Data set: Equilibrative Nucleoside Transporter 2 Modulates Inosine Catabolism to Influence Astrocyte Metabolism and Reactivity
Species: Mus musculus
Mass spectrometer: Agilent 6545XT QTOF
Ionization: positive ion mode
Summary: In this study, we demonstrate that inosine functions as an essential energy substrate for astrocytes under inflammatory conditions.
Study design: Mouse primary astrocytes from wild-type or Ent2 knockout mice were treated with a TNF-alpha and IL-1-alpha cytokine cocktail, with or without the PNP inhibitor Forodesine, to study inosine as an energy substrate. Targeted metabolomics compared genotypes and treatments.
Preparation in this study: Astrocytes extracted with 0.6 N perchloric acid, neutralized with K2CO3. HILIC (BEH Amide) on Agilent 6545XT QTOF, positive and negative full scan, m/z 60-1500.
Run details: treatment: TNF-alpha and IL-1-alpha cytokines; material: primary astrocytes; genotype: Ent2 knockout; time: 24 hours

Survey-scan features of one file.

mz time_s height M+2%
149.023 193 3.6e2 -
225.206 193 3.1e2 -
74.060 193 2.8e2 -
127.051 194 1.1e3 -
261.174 194 5.9e2 -
196.169 194 3.4e2 -
291.253 194 2.3e2 -
107.086 194 2.2e2 -
122.081 194 8.8e2 -
123.081 194 8.6e2 -
262.981 194 4.5e2 -
115.076 194 4.2e2 -
97.065 195 8.8e2 -
143.081 195 6.2e2 -
157.169 195 6.0e2 -
128.070 195 4.5e2 -
101.060 195 4.0e2 -
201.087 195 2.8e2 -
247.002 195 2.6e2 -
125.107 195 1.5e3 -
97.076 195 1.4e3 -
241.154 195 1.3e3 -
268.090 195 1.1e3 -
99.044 195 4.9e2 -
320.164 195 3.8e2 -
160.034 195 3.6e2 -
86.060 196 1.6e3 -
169.096 196 6.7e2 -
93.070 196 6.1e2 -
222.112 196 5.8e2 -
200.139 196 3.9e2 -
186.087 196 3.8e2 -
140.081 196 3.6e2 -
144.927 196 1.6e3 -
110.096 196 1.4e3 -
83.060 196 1.4e3 -
100.039 196 1.0e3 -
75.092 196 7.1e2 -
229.082 196 6.1e2 -
296.243 196 3.9e2 -
